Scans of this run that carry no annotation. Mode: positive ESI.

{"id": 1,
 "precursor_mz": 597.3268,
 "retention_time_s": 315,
 "peaks": [[99.046, 4], [159.010, 5], [183.101, 3], [245.201, 7], [281.156, 25], [282.159, 6], [299.167, 100], [300.170, 24], [301.166, 11], [317.177, 47], [318.180, 10], [340.198, 3]]}

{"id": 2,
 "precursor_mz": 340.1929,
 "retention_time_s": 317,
 "peaks": [[85.103, 5], [91.054, 15], [97.062, 4], [138.046, 3], [141.001, 5], [144.117, 4], [153.133, 3], [159.009, 17], [165.092, 4], [171.008, 3], [177.024, 4], [199.041, 3], [208.144, 4], [245.201, 7], [257.113, 5], [281.157, 9], [299.167, 100], [300.170, 33], [301.164, 4], [302.229, 3], [317.176, 46], [318.180, 14], [319.178, 7], [323.264, 4], [325.153, 3], [331.194, 4]]}

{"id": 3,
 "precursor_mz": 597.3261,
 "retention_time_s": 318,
 "peaks": [[91.053, 4], [159.010, 4], [171.010, 3], [281.155, 20], [299.167, 100], [300.169, 17], [317.176, 46], [318.181, 8], [319.171, 4], [583.308, 3], [595.324, 3], [595.333, 4]]}

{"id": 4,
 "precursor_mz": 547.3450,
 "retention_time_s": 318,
 "peaks": [[109.078, 38], [123.078, 63], [141.088, 41], [153.091, 58], [157.102, 38], [159.117, 41], [165.126, 39], [168.152, 40], [171.103, 97], [175.109, 42], [179.140, 38], [189.122, 44], [207.100, 40], [213.127, 41], [217.138, 38], [217.189, 39], [231.126, 38], [241.138, 45], [245.136, 74], [277.213, 42], [279.196, 40], [342.217, 38], [343.211, 45], [354.214, 41], [360.230, 47], [369.226, 94], [387.235, 94], [388.242, 76], [401.231, 58], [405.207, 41], [487.297, 56], [513.296, 47], [527.283, 43], [529.331, 100], [531.278, 43], [545.261, 44]]}

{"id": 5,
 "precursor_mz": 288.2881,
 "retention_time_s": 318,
 "peaks": [[106.086, 15], [107.073, 13], [109.101, 15], [111.078, 13], [123.119, 19], [124.086, 17], [125.130, 17], [135.084, 24], [135.112, 13], [141.053, 13], [143.107, 16], [151.117, 16], [151.154, 22], [155.139, 16], [165.126, 38], [183.115, 15], [183.138, 16], [193.196, 19], [201.159, 15], [202.054, 13], [215.064, 13], [215.096, 14], [217.121, 17], [219.135, 13], [235.204, 28], [235.252, 14], [242.157, 17], [243.160, 17], [251.190, 24], [260.157, 14], [261.066, 13], [269.214, 19], [271.132, 14], [271.230, 13], [280.748, 17], [288.287, 100]]}

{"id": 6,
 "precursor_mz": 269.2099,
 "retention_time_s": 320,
 "peaks": [[93.072, 32], [95.055, 34], [95.087, 35], [97.101, 33], [100.048, 33], [117.087, 34], [119.084, 35], [123.116, 100], [124.130, 41], [127.080, 43], [128.027, 41], [133.100, 46], [135.080, 40], [137.097, 35], [141.100, 35], [141.129, 39], [149.056, 33], [154.096, 40], [155.105, 43], [159.113, 33], [170.101, 39], [193.109, 35], [193.189, 31], [199.061, 33], [207.215, 32], [215.146, 42], [222.990, 32], [224.212, 43], [233.183, 32], [236.177, 40], [245.071, 36], [251.146, 36], [251.204, 80], [252.180, 58], [252.202, 32], [261.059, 35]]}

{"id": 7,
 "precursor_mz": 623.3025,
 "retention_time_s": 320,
 "peaks": [[87.081, 13], [155.085, 12], [155.105, 12], [183.105, 20], [185.026, 16], [189.094, 14], [199.145, 12], [209.079, 18], [227.061, 13], [227.126, 18], [228.066, 12], [241.156, 14], [301.043, 15], [316.285, 18], [321.148, 21], [321.243, 12], [322.151, 19], [323.263, 13], [325.188, 14], [325.246, 12], [336.263, 12], [339.164, 13], [361.250, 12], [376.218, 16], [397.345, 12], [437.215, 19], [462.295, 13], [475.993, 12], [540.996, 12], [603.351, 14], [607.383, 14], [620.550, 12], [621.280, 20], [621.306, 16], [621.324, 19], [623.302, 100]]}

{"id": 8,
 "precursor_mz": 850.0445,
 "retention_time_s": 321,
 "peaks": [[97.099, 6], [107.046, 6], [107.088, 6], [121.105, 6], [140.119, 6], [151.078, 7], [226.139, 6], [231.187, 7], [245.139, 9], [258.276, 17], [267.120, 6], [295.228, 6], [296.298, 6], [298.293, 7], [299.927, 17], [306.184, 6], [317.931, 7], [319.935, 7], [325.074, 8], [334.286, 6], [335.098, 6], [352.145, 8], [357.957, 6], [503.947, 6], [543.965, 19], [544.957, 8], [618.546, 7], [655.972, 9], [675.980, 11], [695.987, 9], [770.468, 7], [793.467, 7], [807.995, 100], [808.997, 26], [810.012, 10], [850.037, 29]]}

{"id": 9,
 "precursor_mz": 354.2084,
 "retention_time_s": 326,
 "peaks": [[91.055, 8], [105.069, 4], [159.010, 7], [295.172, 7], [313.182, 100], [314.185, 20], [315.181, 8], [331.194, 52], [332.195, 12], [333.195, 3]]}

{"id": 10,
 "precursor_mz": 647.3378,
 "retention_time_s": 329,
 "peaks": [[109.065, 4], [151.110, 3], [189.118, 3], [203.120, 4], [206.189, 4], [209.117, 5], [213.188, 3], [225.148, 3], [229.161, 4], [253.212, 6], [254.213, 5], [255.226, 3], [277.215, 3], [283.155, 3], [293.103, 3], [317.219, 3], [319.155, 3], [331.215, 3], [333.203, 8], [335.164, 100], [335.217, 12], [336.166, 24], [336.219, 6], [337.162, 7], [337.237, 5], [353.175, 15], [354.178, 8], [376.179, 4], [461.248, 3], [465.210, 3], [545.338, 5], [573.378, 4], [612.354, 4], [613.377, 3], [613.413, 5], [645.421, 3]]}

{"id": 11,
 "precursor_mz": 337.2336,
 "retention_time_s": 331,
 "peaks": [[99.080, 57], [102.062, 49], [107.092, 62], [115.059, 46], [119.090, 61], [121.099, 83], [127.113, 47], [137.079, 59], [138.061, 54], [147.121, 50], [161.133, 48], [164.080, 61], [169.096, 74], [171.124, 59], [179.066, 52], [186.109, 57], [203.033, 52], [205.123, 50], [207.138, 47], [217.121, 59], [219.140, 46], [220.137, 48], [221.118, 61], [222.078, 61], [276.236, 56], [290.180, 49], [299.204, 71], [301.221, 52], [301.226, 66], [303.223, 52], [319.185, 53], [320.189, 80], [321.200, 69], [321.225, 60], [335.219, 100], [337.234, 93]]}

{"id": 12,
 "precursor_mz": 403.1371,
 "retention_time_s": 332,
 "peaks": [[113.093, 10], [125.066, 12], [135.084, 11], [137.137, 11], [151.071, 9], [159.117, 9], [211.129, 9], [225.184, 10], [233.189, 9], [241.072, 12], [259.062, 9], [271.066, 9], [274.221, 9], [284.077, 11], [289.033, 10], [301.074, 22], [314.036, 20], [315.048, 17], [317.026, 19], [330.070, 10], [332.050, 25], [343.046, 13], [345.097, 9], [347.078, 28], [355.078, 16], [356.084, 9], [357.057, 18], [371.072, 11], [373.090, 100], [374.091, 30], [375.070, 66], [384.247, 9], [387.100, 18], [388.113, 23], [390.089, 21], [403.137, 88]]}

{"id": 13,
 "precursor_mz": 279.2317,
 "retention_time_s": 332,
 "peaks": [[81.070, 29], [93.071, 21], [98.063, 32], [100.083, 24], [109.065, 23], [123.078, 23], [126.071, 26], [127.109, 23], [132.003, 21], [135.114, 22], [137.101, 27], [139.111, 28], [141.122, 36], [149.023, 72], [149.047, 25], [153.125, 21], [155.106, 24], [165.083, 26], [170.054, 30], [179.140, 24], [181.128, 22], [186.128, 34], [191.095, 21], [195.170, 24], [201.046, 25], [205.086, 47], [215.146, 29], [215.172, 24], [241.103, 22], [242.962, 25], [250.120, 22], [261.159, 22], [261.222, 22], [262.250, 26], [277.218, 22], [279.228, 100]]}

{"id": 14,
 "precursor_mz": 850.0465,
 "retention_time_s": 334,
 "peaks": [[127.111, 14], [143.112, 12], [168.072, 8], [173.992, 8], [184.068, 8], [197.085, 9], [222.136, 8], [231.910, 8], [238.953, 8], [239.061, 8], [245.139, 8], [248.912, 15], [253.217, 8], [259.148, 8], [274.155, 9], [299.929, 11], [315.292, 8], [329.231, 8], [339.941, 12], [348.972, 14], [385.225, 8], [391.939, 8], [397.290, 8], [407.294, 8], [441.290, 8], [460.988, 12], [488.338, 8], [521.254, 8], [539.309, 8], [543.978, 10], [675.977, 31], [676.993, 9], [735.447, 8], [808.003, 100], [809.001, 19], [850.045, 31]]}

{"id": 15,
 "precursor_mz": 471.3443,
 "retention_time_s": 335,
 "peaks": [[95.086, 22], [96.092, 21], [109.103, 78], [111.082, 17], [119.090, 20], [121.099, 22], [125.094, 31], [135.045, 17], [157.099, 17], [169.104, 18], [173.059, 20], [173.098, 21], [181.056, 17], [187.149, 18], [200.157, 17], [221.147, 26], [222.975, 56], [237.220, 18], [295.163, 19], [339.186, 17], [351.129, 96], [360.189, 18], [369.143, 44], [370.173, 19], [387.151, 100], [392.162, 33], [405.159, 59], [410.169, 24], [428.174, 63], [429.184, 36], [435.327, 60], [446.191, 19], [451.184, 34], [453.339, 28], [469.329, 28], [471.346, 18]]}

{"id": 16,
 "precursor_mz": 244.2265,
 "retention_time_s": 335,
 "peaks": [[87.043, 37], [101.063, 57], [111.122, 44], [113.090, 39], [119.088, 47], [122.105, 52], [125.097, 48], [126.022, 15], [135.063, 38], [143.105, 100], [149.854, 16], [157.029, 38], [172.096, 66], [172.116, 36], [179.177, 44], [186.108, 60], [188.023, 48], [190.093, 40], [191.103, 28], [202.042, 48], [207.135, 34], [208.135, 36], [225.146, 46], [225.184, 43], [226.082, 40], [226.175, 35]]}

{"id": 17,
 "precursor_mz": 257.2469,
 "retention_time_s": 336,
 "peaks": [[100.050, 55], [109.100, 26], [121.097, 34], [125.100, 36], [137.058, 19], [139.116, 16], [139.147, 27], [155.105, 29], [159.112, 32], [160.079, 23], [163.149, 26], [168.103, 28], [185.115, 33], [188.086, 28], [194.199, 29], [195.137, 35], [195.170, 32], [199.131, 26], [199.166, 49], [203.183, 32], [205.194, 29], [221.198, 40], [222.189, 32], [223.213, 26], [237.174, 29], [239.193, 18], [239.848, 21], [240.193, 36], [247.126, 27], [257.245, 100]]}

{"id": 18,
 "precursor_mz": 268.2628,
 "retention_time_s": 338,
 "peaks": [[80.022, 17], [84.986, 17], [93.069, 16], [95.085, 20], [105.071, 28], [109.104, 19], [115.044, 47], [117.074, 18], [119.084, 19], [122.109, 25], [132.917, 20], [135.121, 24], [149.132, 16], [153.093, 35], [153.125, 21], [155.115, 22], [163.111, 34], [172.130, 17], [173.133, 18], [181.126, 17], [203.143, 26], [207.067, 17], [209.146, 18], [216.185, 18], [223.204, 17], [224.084, 19], [238.252, 36], [240.160, 16], [249.150, 23], [249.182, 34], [251.198, 28], [252.190, 19], [258.157, 20], [263.074, 18], [264.046, 20], [268.264, 100]]}

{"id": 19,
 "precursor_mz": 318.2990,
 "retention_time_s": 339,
 "peaks": [[97.101, 11], [111.082, 11], [111.120, 22], [123.120, 11], [135.114, 19], [139.072, 15], [139.111, 8], [141.020, 9], [143.110, 11], [149.137, 9], [150.058, 10], [150.134, 9], [163.111, 11], [163.149, 8], [165.121, 11], [191.132, 11], [192.072, 11], [193.123, 8], [195.081, 9], [196.204, 9], [222.187, 9], [227.187, 10], [231.202, 8], [244.085, 9], [256.177, 9], [263.174, 9], [263.237, 10], [273.132, 9], [281.247, 10], [282.277, 12], [283.206, 8], [299.176, 9], [299.290, 9], [300.290, 13], [303.230, 9], [318.298, 100]]}

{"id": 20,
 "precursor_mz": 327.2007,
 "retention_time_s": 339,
 "peaks": [[89.058, 46], [91.055, 96], [95.092, 84], [99.082, 59], [107.085, 74], [111.117, 46], [123.115, 75], [125.100, 57], [125.135, 47], [129.089, 47], [133.102, 46], [135.117, 72], [137.128, 43], [143.074, 51], [145.098, 41], [159.014, 72], [162.135, 43], [168.183, 40], [180.169, 51], [193.123, 44], [201.136, 58], [204.133, 49], [205.179, 55], [209.183, 46], [217.197, 49], [230.124, 47], [235.203, 74], [267.273, 84], [271.224, 41], [273.185, 46], [285.273, 100], [286.284, 51], [291.272, 48], [309.207, 49], [318.179, 44], [325.208, 54]]}

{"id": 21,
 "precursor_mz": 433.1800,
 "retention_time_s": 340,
 "peaks": [[95.088, 35], [119.086, 34], [137.097, 87], [159.119, 30], [160.091, 30], [170.098, 32], [201.131, 30], [213.963, 29], [241.990, 29], [259.179, 36], [261.188, 28], [282.104, 28], [301.188, 28], [313.276, 29], [321.190, 28], [327.923, 28], [335.262, 56], [351.126, 65], [353.134, 41], [353.231, 28], [369.143, 100], [370.150, 55], [387.154, 30], [391.148, 38], [395.266, 30], [395.302, 71], [396.312, 45], [404.103, 34], [406.163, 35], [410.166, 48], [414.312, 34], [417.371, 31], [423.190, 34], [428.179, 39], [431.260, 38], [431.330, 34]]}

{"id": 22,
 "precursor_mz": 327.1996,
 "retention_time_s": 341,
 "peaks": [[79.054, 22], [89.058, 18], [91.054, 30], [97.064, 22], [99.040, 19], [114.080, 19], [121.110, 25], [131.009, 20], [131.085, 18], [135.022, 22], [139.109, 20], [144.144, 22], [147.027, 20], [154.005, 22], [159.076, 19], [163.078, 24], [169.029, 18], [171.105, 20], [173.012, 19], [174.144, 26], [183.095, 19], [185.029, 45], [185.134, 19], [195.137, 39], [196.046, 20], [205.123, 19], [209.060, 19], [213.060, 20], [217.197, 34], [263.203, 21], [268.266, 23], [285.282, 26], [291.194, 19], [310.314, 19], [311.206, 19], [327.198, 100]]}

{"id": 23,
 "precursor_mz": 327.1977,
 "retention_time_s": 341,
 "peaks": [[91.052, 16], [91.073, 11], [97.105, 8], [103.055, 24], [104.058, 8], [105.074, 8], [107.057, 8], [107.085, 13], [111.028, 8], [136.017, 8], [147.117, 8], [149.100, 8], [151.029, 11], [151.070, 8], [153.059, 8], [156.020, 9], [159.120, 8], [160.121, 8], [171.009, 14], [179.100, 8], [180.137, 9], [181.026, 11], [185.029, 12], [199.043, 12], [199.143, 8], [209.065, 8], [223.080, 8], [224.081, 8], [281.143, 8], [285.146, 11], [285.279, 11], [291.195, 15], [291.229, 9], [314.078, 8], [325.177, 12], [327.198, 100]]}

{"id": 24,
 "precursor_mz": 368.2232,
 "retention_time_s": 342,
 "peaks": [[91.054, 4], [105.066, 3], [109.103, 5], [131.087, 3], [135.082, 4], [139.018, 4], [159.009, 3], [171.008, 4], [185.027, 8], [199.042, 4], [209.060, 3], [213.055, 3], [271.134, 3], [285.146, 3], [309.185, 4], [327.198, 100], [328.202, 21], [329.200, 8], [345.209, 53], [346.209, 10], [347.208, 5], [368.223, 3]]}

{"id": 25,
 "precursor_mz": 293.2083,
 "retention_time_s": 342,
 "peaks": [[97.028, 37], [101.092, 30], [103.053, 34], [107.073, 30], [119.084, 57], [133.100, 37], [143.083, 33], [147.078, 34], [149.093, 50], [155.102, 31], [160.076, 71], [161.090, 29], [162.089, 30], [178.086, 100], [179.105, 54], [192.149, 51], [209.117, 34], [219.180, 35], [233.189, 31], [235.063, 30], [235.212, 30], [246.083, 34], [247.085, 32], [247.176, 31], [256.169, 44], [257.203, 42], [260.183, 32], [271.128, 30], [273.218, 29], [274.179, 68], [275.195, 62], [276.167, 31], [276.203, 35], [277.183, 52], [291.194, 56], [293.207, 92]]}

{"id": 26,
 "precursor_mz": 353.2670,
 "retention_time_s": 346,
 "peaks": [[91.053, 62], [99.078, 29], [99.121, 39], [105.068, 60], [107.085, 33], [109.101, 71], [113.095, 31], [115.089, 33], [121.098, 31], [137.133, 92], [143.022, 30], [159.123, 44], [161.140, 29], [162.135, 37], [163.153, 50], [165.167, 58], [173.131, 57], [175.132, 38], [187.150, 33], [208.121, 44], [211.137, 39], [221.112, 31], [235.182, 34], [243.211, 42], [249.177, 36], [261.219, 100], [270.193, 31], [277.185, 37], [293.212, 30], [295.234, 33], [310.316, 30], [313.181, 63], [315.182, 30], [315.239, 37], [335.259, 32], [337.201, 30]]}

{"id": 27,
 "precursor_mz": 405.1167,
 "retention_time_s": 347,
 "peaks": [[135.082, 3], [169.161, 3], [214.187, 3], [221.088, 3], [261.033, 4], [286.045, 7], [289.035, 3], [301.068, 4], [303.050, 4], [313.076, 5], [314.039, 9], [315.051, 4], [317.030, 6], [328.067, 3], [329.068, 9], [331.038, 3], [332.051, 19], [333.051, 6], [340.065, 3], [345.018, 3], [347.073, 30], [348.081, 7], [357.056, 14], [358.062, 4], [360.041, 7], [371.242, 3], [372.077, 4], [373.084, 3], [375.071, 42], [376.072, 5], [377.076, 5], [377.229, 3], [389.247, 3], [390.092, 10], [391.096, 4], [405.117, 100]]}

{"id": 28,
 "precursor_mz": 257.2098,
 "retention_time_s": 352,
 "peaks": [[81.071, 27], [83.085, 46], [89.060, 38], [90.091, 25], [91.058, 36], [93.074, 38], [95.087, 56], [96.089, 31], [97.071, 38], [97.101, 48], [99.083, 34], [108.088, 34], [109.030, 30], [109.099, 42], [111.124, 30], [117.096, 30], [119.087, 32], [121.098, 24], [123.115, 23], [133.104, 27], [135.119, 26], [141.086, 24], [145.124, 26], [147.119, 27], [150.136, 31], [152.143, 33], [169.127, 36], [173.117, 25], [193.192, 59], [203.176, 56], [204.180, 35], [210.119, 35], [212.207, 46], [221.191, 69], [239.200, 77], [257.209, 100]]}

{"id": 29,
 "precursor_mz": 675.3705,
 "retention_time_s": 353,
 "peaks": [[83.049, 5], [107.050, 5], [119.088, 5], [125.096, 5], [157.088, 6], [171.080, 5], [178.088, 5], [185.126, 5], [187.152, 7], [199.153, 5], [220.143, 5], [223.140, 5], [235.139, 5], [235.170, 5], [236.125, 5], [245.120, 5], [253.119, 5], [260.157, 5], [268.229, 5], [291.214, 6], [295.173, 5], [308.274, 5], [325.210, 5], [349.179, 100], [350.181, 20], [351.179, 6], [367.189, 12], [398.257, 6], [399.249, 10], [431.191, 5], [487.311, 6], [493.301, 5], [655.844, 6], [656.386, 5], [660.383, 5], [660.419, 7]]}

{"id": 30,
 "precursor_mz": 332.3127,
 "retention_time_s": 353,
 "peaks": [[91.056, 15], [95.084, 17], [105.070, 13], [109.105, 14], [141.123, 13], [143.107, 18], [145.105, 17], [148.126, 15], [151.097, 16], [163.107, 13], [167.176, 14], [173.117, 18], [174.123, 13], [177.160, 17], [179.143, 13], [189.061, 13], [195.171, 18], [196.087, 14], [201.125, 15], [220.125, 13], [225.246, 14], [229.102, 16], [237.223, 15], [240.245, 14], [253.213, 14], [254.284, 14], [255.235, 18], [273.027, 14], [278.142, 14], [285.303, 13], [293.209, 13], [294.210, 14], [312.318, 21], [314.295, 15], [316.171, 23], [332.313, 100]]}

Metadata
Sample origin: Homo sapiens
Acquired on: maXis
Sample: material: skin of right hand
Project: Amazon urbanization skin and environmental samples
